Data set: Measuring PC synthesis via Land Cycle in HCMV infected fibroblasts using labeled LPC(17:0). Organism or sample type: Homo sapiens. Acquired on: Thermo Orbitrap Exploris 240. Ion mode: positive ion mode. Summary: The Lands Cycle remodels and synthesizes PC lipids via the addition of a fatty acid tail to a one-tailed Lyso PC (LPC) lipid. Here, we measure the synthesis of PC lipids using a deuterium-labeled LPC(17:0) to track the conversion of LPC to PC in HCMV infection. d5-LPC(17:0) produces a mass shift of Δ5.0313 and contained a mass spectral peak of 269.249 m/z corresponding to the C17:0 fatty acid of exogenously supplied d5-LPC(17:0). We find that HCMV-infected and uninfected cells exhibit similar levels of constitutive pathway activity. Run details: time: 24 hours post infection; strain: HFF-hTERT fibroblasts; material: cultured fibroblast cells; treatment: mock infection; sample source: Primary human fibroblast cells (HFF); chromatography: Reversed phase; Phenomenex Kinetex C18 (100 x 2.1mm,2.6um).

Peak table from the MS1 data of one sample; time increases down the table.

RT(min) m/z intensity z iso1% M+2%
13.75 773.657 2.4e5 1 54 23
13.75 974.912 1.5e5 1 64 -
13.75 1059.007 9.2e4 1 95 -
13.75 1571.518 8.5e4 1 85 -
13.75 1097.021 8.0e4 1 79 -
13.75 1018.953 7.8e4 1 75 -
13.75 825.671 7.7e4 1 78 -
13.75 912.853 6.9e4 - - -
13.76 822.806 6.5e5 1 64 20
13.76 948.873 5.4e5 1 71 23
13.76 794.775 3.8e5 1 80 20
13.76 1032.967 3.2e5 1 86 33
13.76 780.746 1.4e5 1 40 -
13.76 953.829 1.3e5 1 55 29
13.76 1487.421 1.3e5 1 95 62
13.76 808.790 1.3e5 1 57 -
13.76 1403.221 1.2e5 1 67 38
13.76 1012.926 1.2e5 1 71 50
13.76 1401.209 8.4e4 - - -
13.77 1148.966 7.5e4 - - -
13.78 1166.325 6.4e4 2 133 -
13.81 1020.991 1.4e5 1 76 21
13.81 936.896 1.4e5 1 74 -
13.83 778.744 7.1e5 1 58 -
13.83 862.837 6.6e5 1 65 24
13.83 848.822 1.4e5 1 80 -
13.83 820.791 7.8e4 1 75 -
13.83 805.755 7.5e4 1 59 -
13.84 783.699 4.7e5 1 52 15
13.84 799.673 6.9e4 - - -
13.86 967.867 1.2e5 1 89 36
13.88 962.911 4.8e5 1 70 29
13.88 1047.005 3.8e5 1 79 32
13.88 1032.992 1.1e5 1 48 -
13.88 938.868 1.1e5 - - -
13.88 854.775 9.5e4 1 62 -
13.88 970.879 6.6e4 1 46 -
13.89 988.926 5.6e5 1 68 30
13.89 1073.021 4.2e5 1 78 37
13.89 1059.007 9.7e4 - - -
